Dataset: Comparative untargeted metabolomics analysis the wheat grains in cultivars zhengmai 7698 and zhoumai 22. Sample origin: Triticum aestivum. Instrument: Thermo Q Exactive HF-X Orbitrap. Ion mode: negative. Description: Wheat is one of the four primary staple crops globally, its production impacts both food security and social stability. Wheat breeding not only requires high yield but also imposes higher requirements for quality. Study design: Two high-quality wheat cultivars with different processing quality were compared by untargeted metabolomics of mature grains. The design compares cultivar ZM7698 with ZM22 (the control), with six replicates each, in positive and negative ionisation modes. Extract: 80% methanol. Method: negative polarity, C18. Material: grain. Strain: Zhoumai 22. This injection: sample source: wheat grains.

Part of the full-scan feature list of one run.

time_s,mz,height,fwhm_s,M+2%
307,233.1029,5.2e6,11,-
307,211.0610,5.1e6,7,-
307,134.0601,4.2e6,7,-
307,381.2146,3.3e6,5,-
307,189.0763,2.8e6,22,-
307,279.1350,1.8e6,5,-
307,252.0128,1.4e6,6,-
307,490.1576,1.4e6,9,-
307,192.0662,1.4e6,5,-
307,162.0553,1.4e6,7,-
308,537.3088,9.8e6,5,7
308,232.0826,4.1e6,8,-
308,289.1308,3.0e6,5,-
308,549.1665,2.2e6,18,-
308,291.1464,2.1e6,5,-
308,119.0491,1.4e6,16,-
309,311.0809,5.6e6,7,-
309,379.1252,5.5e6,9,-
309,621.2041,3.7e6,9,-
309,503.1621,2.8e6,23,-
309,187.0606,2.1e6,24,-
309,248.9605,2.1e6,24,-
309,716.3234,1.9e6,5,-
309,258.0985,1.8e6,8,-
309,289.0721,1.6e6,5,-
309,195.0297,1.5e6,11,-
309,254.0649,1.5e6,8,-
309,543.1505,1.4e6,5,-
309,373.1017,1.3e6,5,-
309,488.1412,9.1e6,5,-
309,241.0717,6.9e6,6,-
309,507.1719,4.2e6,7,-
309,289.1197,2.2e6,9,-
309,640.1119,2.0e6,4,-
309,323.0986,1.8e6,20,-
310,134.0237,6.2e6,5,-
310,474.1196,3.6e6,5,-
310,321.1565,3.0e6,6,-
310,319.1411,2.9e6,6,-
310,307.1302,2.1e6,8,-
310,526.1180,2.0e6,5,-
310,487.1462,1.8e6,11,-
310,361.1142,1.4e6,6,-
310,391.1615,1.3e6,9,-
310,801.2473,3.6e6,7,-
310,381.1770,2.7e6,12,-
310,134.0462,2.7e6,5,-
310,149.0236,2.0e6,20,-
310,352.1042,1.7e6,6,-
310,201.1240,1.7e6,8,-
310,463.1825,1.6e6,10,-
310,411.1515,1.3e6,7,-
311,423.0916,2.0e6,9,-
311,463.1284,1.7e6,7,-
311,477.1075,1.3e6,8,-
311,291.0990,1.3e6,8,-
311,501.1617,1.3e6,4,-
311,247.1186,1.3e6,6,-
311,231.1348,1.3e6,7,-
312,360.0936,8.9e6,5,-
312,187.1082,3.2e6,8,-
312,203.0560,2.6e6,7,-
312,259.1301,2.3e6,6,-
312,283.0496,2.3e6,5,-
312,371.1348,1.6e6,9,-
312,382.0748,1.5e6,5,-
312,407.0451,1.4e6,8,-
312,141.0184,1.3e6,7,-
312,210.0404,5.0e6,5,-
312,227.1399,4.8e6,9,-
312,457.1718,4.7e6,5,-
312,597.2197,3.6e6,8,-
312,557.2090,3.0e6,11,-
312,730.2088,2.9e6,5,-
312,136.0394,1.8e6,10,-
312,209.0451,1.4e6,11,-
312,108.0443,1.3e6,9,-
313,351.1199,7.5e6,9,-
313,339.0575,7.4e6,8,-
313,293.1244,5.4e6,7,-
313,333.0405,4.5e6,8,-
313,472.1033,4.2e6,5,-
313,475.1457,3.5e6,8,-
313,381.0806,3.4e6,8,-
313,409.0767,3.4e6,9,-
313,725.1938,3.3e6,10,-
313,392.1498,2.9e6,5,-
313,379.1613,2.9e6,15,-
313,293.0523,2.9e6,8,-
313,549.2553,2.6e6,5,-
313,459.1880,2.5e6,5,-
313,261.1345,2.2e6,12,-
313,595.2615,2.0e6,5,-
313,409.1360,1.9e6,6,-
313,259.1188,1.8e6,12,-
313,170.0451,1.4e6,6,-
313,635.2192,1.3e6,6,-
313,217.1078,7.5e6,12,-
313,305.1612,6.6e6,8,-
313,357.1194,4.5e6,7,-
313,181.0500,4.4e6,8,-
313,285.1456,4.0e6,5,-
313,565.1933,3.3e6,4,-
313,485.0922,2.0e6,8,-
313,451.0861,2.0e6,8,-
313,665.1571,2.0e6,3,-
313,711.2618,2.0e6,6,-
313,196.0246,2.0e6,5,-
313,626.1728,1.9e6,4,-
313,709.2227,1.8e6,6,-
313,297.0979,1.7e6,5,-
313,723.2114,1.6e6,4,-
313,609.1461,1.6e6,11,-
313,649.2093,1.6e6,3,-
313,565.1286,1.5e6,4,-
313,327.1085,1.4e6,5,-
313,481.1388,1.4e6,14,-
313,453.1616,1.4e6,8,-
313,305.1242,1.4e6,6,-
313,152.0344,1.3e6,5,-
313,545.1992,1.3e6,5,-
314,534.1468,8.0e6,5,-
314,261.0413,6.5e6,6,-
314,335.1725,5.3e6,4,-
314,451.1369,5.2e6,5,-
314,130.0651,4.1e6,5,-
314,491.1245,4.1e6,4,-
314,199.0608,3.8e6,5,-
314,469.0964,3.7e6,5,-
314,204.0796,3.1e6,5,-
314,503.1409,2.9e6,5,-
314,227.1034,2.9e6,5,-
314,159.0919,2.5e6,5,-
314,255.0873,2.3e6,5,-
314,263.0386,2.3e6,5,-
314,229.1555,2.1e6,10,-
314,177.0550,2.0e6,11,-
314,881.2994,2.0e6,3,-
314,134.0363,2.0e6,16,-
314,157.0762,2.0e6,5,-
314,191.0127,2.0e6,46,-
314,207.0657,1.9e6,6,-
314,337.1506,1.8e6,8,-
314,186.0555,1.7e6,4,-
314,721.2191,1.5e6,9,-
314,539.1643,1.5e6,3,-
314,163.0008,1.4e6,9,-
314,219.0082,1.3e6,31,-
315,171.0113,6.0e6,5,-
315,695.2677,5.4e6,4,-
315,249.0880,3.7e6,6,-
315,583.2044,3.1e6,5,-
315,549.1829,2.8e6,5,-
315,527.1547,2.4e6,5,-
315,221.0928,1.8e6,4,-
315,162.0314,1.6e6,8,-
315,287.0352,1.6e6,7,-
315,394.1718,1.4e6,3,-
315,217.0131,1.4e6,8,-
315,485.1877,9.8e6,5,-
315,445.1354,9.1e6,6,-
315,423.1512,8.9e6,6,-
315,447.1873,7.5e6,6,-
315,175.0605,5.0e6,6,-
315,219.1234,3.8e6,8,-
315,551.1776,3.2e6,13,-
315,381.0951,2.6e6,5,-
315,249.0194,2.0e6,22,-
315,251.0925,2.0e6,6,-
315,451.2193,1.8e6,17,-
315,431.1214,1.7e6,7,-
315,463.0921,1.7e6,4,-
315,321.1013,1.6e6,12,-
315,249.0404,1.5e6,6,-
315,487.1133,1.5e6,4,-
315,737.2149,1.5e6,6,-
315,679.2101,1.4e6,7,-
315,405.1768,1.4e6,11,-
316,559.1673,8.5e6,5,-
316,243.0509,6.8e6,6,-
316,116.0705,5.1e6,6,-
316,144.0656,5.0e6,5,-
316,157.0497,2.1e6,8,-
316,499.1443,2.1e6,7,-
316,669.2617,2.1e6,5,-
316,315.1452,1.6e6,4,-
316,224.0540,1.5e6,6,-
316,333.1920,1.4e6,9,-
316,401.1816,1.4e6,7,-
316,617.1949,1.3e6,4,-
316,137.0234,9.8e6,10,-
316,491.1783,7.7e6,5,-
316,547.1672,7.4e6,9,-
316,449.1453,3.5e6,5,-
316,585.1822,3.1e6,5,-
316,190.0496,1.7e6,6,-
316,451.2562,1.5e6,5,-
316,222.9831,1.5e6,26,-
316,524.1991,1.4e6,4,-
316,433.1729,1.3e6,9,-
317,293.1005,5.7e6,5,-
317,345.1174,2.8e6,5,-
317,301.1296,2.4e6,8,-
317,305.0700,2.3e6,5,-
317,158.9865,1.8e6,32,-
317,265.0359,1.6e6,5,-
317,235.0037,1.6e6,20,-
317,537.1623,1.6e6,9,-
317,405.1014,1.4e6,5,-
317,452.2195,5.8e6,5,-
317,525.1613,5.7e6,6,-
317,265.0717,5.5e6,9,-
317,289.1658,3.6e6,12,-
317,557.1494,3.3e6,5,-
317,215.0921,2.8e6,12,-
317,789.2130,2.7e6,6,-
317,400.1246,2.5e6,5,-
317,591.2661,2.3e6,6,-
317,162.9816,2.3e6,19,-
317,755.1805,2.0e6,5,-
317,333.1567,1.9e6,5,-
317,167.0316,1.9e6,3,-
317,419.1562,1.9e6,8,-
317,190.0544,1.6e6,9,-
317,514.1829,1.6e6,6,-
317,246.0982,1.5e6,5,-
317,635.2554,1.5e6,4,-
317,495.1514,1.4e6,5,-
318,303.1459,5.2e6,6,-
318,123.0076,2.1e6,9,-
318,482.2301,2.0e6,5,-
318,250.0332,1.7e6,4,-
318,123.0315,1.6e6,4,-
318,171.0656,1.6e6,8,-
319,207.1022,2.5e6,7,-
319,477.1612,2.4e6,5,-
319,182.0452,2.4e6,5,-
319,403.1251,1.6e6,6,-
319,485.2035,7.4e6,5,-
319,567.1723,6.5e6,6,-
319,355.1037,6.3e6,6,-
319,699.1162,4.5e6,5,-
319,503.1794,4.4e6,5,-
319,713.1733,4.1e6,6,-
319,585.1225,3.1e6,5,-
319,117.0546,3.0e6,5,-
319,167.0344,2.6e6,10,-
319,135.0441,2.4e6,10,-
319,563.3858,2.4e6,2,-
319,495.1181,2.4e6,7,-
319,165.0549,2.4e6,6,-
319,621.0999,2.0e6,5,-
319,120.9896,1.9e6,45,-
319,118.9914,1.7e6,19,-
319,1127.2889,1.7e6,3,-
319,337.0909,1.6e6,5,-
319,225.1129,1.4e6,5,-
319,353.0668,1.3e6,3,-
319,443.0992,1.3e6,4,-
320,232.0825,8.6e6,5,-
320,364.1614,6.8e6,4,-
320,435.0910,5.7e6,5,-
320,244.0284,5.0e6,5,-
320,387.1662,4.9e6,6,-
320,325.0938,4.7e6,10,-
320,277.1227,4.1e6,5,-
320,254.0647,2.6e6,5,-
320,633.2047,2.1e6,6,-
320,661.1395,2.0e6,5,-
320,691.1499,1.7e6,6,-
320,201.0764,1.7e6,17,-
320,166.9953,1.7e6,13,-
320,232.1188,1.6e6,5,-
320,275.1040,1.4e6,4,-
320,369.1202,1.4e6,5,-
320,395.0632,2.9e6,6,-
320,196.9835,2.0e6,14,-
320,481.0969,1.7e6,6,-
321,389.1820,8.3e6,8,-
321,443.1197,8.1e6,6,-
321,591.1942,4.1e6,5,-
321,239.0559,3.8e6,6,-
321,161.0811,3.7e6,5,-
321,887.2840,2.9e6,5,-
321,261.0881,1.9e6,6,-
321,285.1346,1.8e6,9,-
321,837.1850,1.7e6,5,-
321,743.2774,1.6e6,6,-
321,697.2357,1.5e6,8,-
322,447.0937,9.5e6,5,-
322,545.1304,7.6e6,5,-
322,857.2732,5.8e6,5,-
322,195.0658,4.7e6,7,-
322,381.1406,4.4e6,6,-
322,556.1947,3.9e6,6,-
322,225.0766,3.6e6,8,-
322,627.1547,2.6e6,5,-
322,300.1088,2.3e6,4,-
322,707.2571,2.1e6,5,-
322,617.2256,1.9e6,5,-
322,211.0972,1.9e6,5,-
322,727.2459,1.7e6,6,-
322,511.1460,1.4e6,5,-
322,450.1021,1.3e6,3,-
322,425.0884,1.3e6,5,-
322,150.0313,1.3e6,7,-
322,529.1560,1.3e6,5,-
322,183.0656,9.1e6,5,-
322,387.1301,8.8e6,5,10
322,477.1042,6.6e6,5,-
322,253.1081,5.4e6,6,-
322,148.0758,4.2e6,5,-
322,466.2349,3.8e6,4,-
322,259.1300,3.7e6,5,-
322,179.0345,3.3e6,9,-
322,577.2149,2.7e6,7,-
322,251.0535,2.3e6,5,-
322,553.1560,2.2e6,6,-
322,496.2456,2.1e6,4,-
322,511.1097,1.8e6,3,-
322,405.2390,1.7e6,7,-
322,523.1459,1.5e6,5,-
322,567.0954,1.4e6,3,-
323,603.1701,7.5e6,5,-
323,342.1199,5.3e6,5,-
323,455.1176,5.0e6,5,-
323,457.1359,4.0e6,7,-
323,499.1073,3.8e6,5,-
323,485.1788,3.7e6,4,-
323,177.0190,2.8e6,5,-
323,465.1437,2.5e6,14,-
323,519.2081,2.4e6,6,-
323,447.1503,1.7e6,3,-
323,109.0283,1.6e6,5,-
323,395.1114,1.4e6,4,-
323,423.2497,1.3e6,17,-
323,332.1254,7.7e6,5,-
323,533.1877,6.3e6,5,-
323,329.1395,4.4e6,9,-
323,539.1768,3.2e6,5,-
323,468.1504,2.6e6,4,-
323,216.9928,2.3e6,22,-
323,509.1667,2.2e6,6,-
323,363.0757,2.2e6,4,-
323,827.2632,2.1e6,6,-
323,601.1771,2.0e6,6,-
323,281.0668,2.0e6,5,-
323,469.1169,1.9e6,3,-
323,354.1072,1.9e6,5,-
323,135.0078,1.6e6,3,-
323,139.0390,1.3e6,8,-
324,459.1512,7.0e6,5,-
324,649.2122,6.9e6,5,-
324,633.1802,6.3e6,6,-
324,209.0036,6.1e6,24,-
324,484.1827,4.0e6,5,-
324,627.2300,3.7e6,5,-
324,417.1778,3.7e6,9,-
324,547.2400,2.6e6,6,-
324,186.9818,2.5e6,20,-
324,530.1879,2.3e6,4,-
324,145.0071,1.9e6,19,-
324,322.0933,1.7e6,4,-
324,210.0767,1.7e6,7,-
324,359.1144,1.5e6,5,-
324,361.1511,1.5e6,11,-
324,183.0067,1.3e6,39,-
324,392.1263,3.0e6,4,-
324,473.1667,2.9e6,6,-
324,236.9989,2.9e6,23,-
324,979.3097,2.7e6,5,-
324,419.1349,1.6e6,10,-
324,499.1808,1.4e6,5,-
324,243.1714,1.4e6,6,-
325,345.1172,4.8e6,5,-
325,539.1412,4.1e6,4,-
325,295.0826,3.3e6,6,-
325,669.2607,2.6e6,3,-
325,607.2031,2.5e6,5,-
325,459.1110,2.1e6,4,-
325,297.1345,2.0e6,4,-
325,597.2201,2.0e6,3,-
325,168.9911,1.9e6,23,-
325,637.2139,1.8e6,5,-
325,1225.3823,1.7e6,4,-
325,549.2561,1.7e6,11,-
325,521.1677,1.6e6,3,-
325,393.1315,1.5e6,2,-
325,199.0020,1.5e6,37,-
325,185.0813,1.5e6,9,-
325,451.1242,1.4e6,2,-
325,215.0824,1.4e6,5,-
325,593.2465,1.3e6,8,-
326,195.0294,8.2e6,5,-
326,551.2140,8.0e6,4,-
326,389.1245,5.7e6,5,-
326,211.0244,5.5e6,5,-
326,255.1239,5.0e6,7,-
326,609.1827,3.2e6,7,-
326,239.0140,2.6e6,55,-
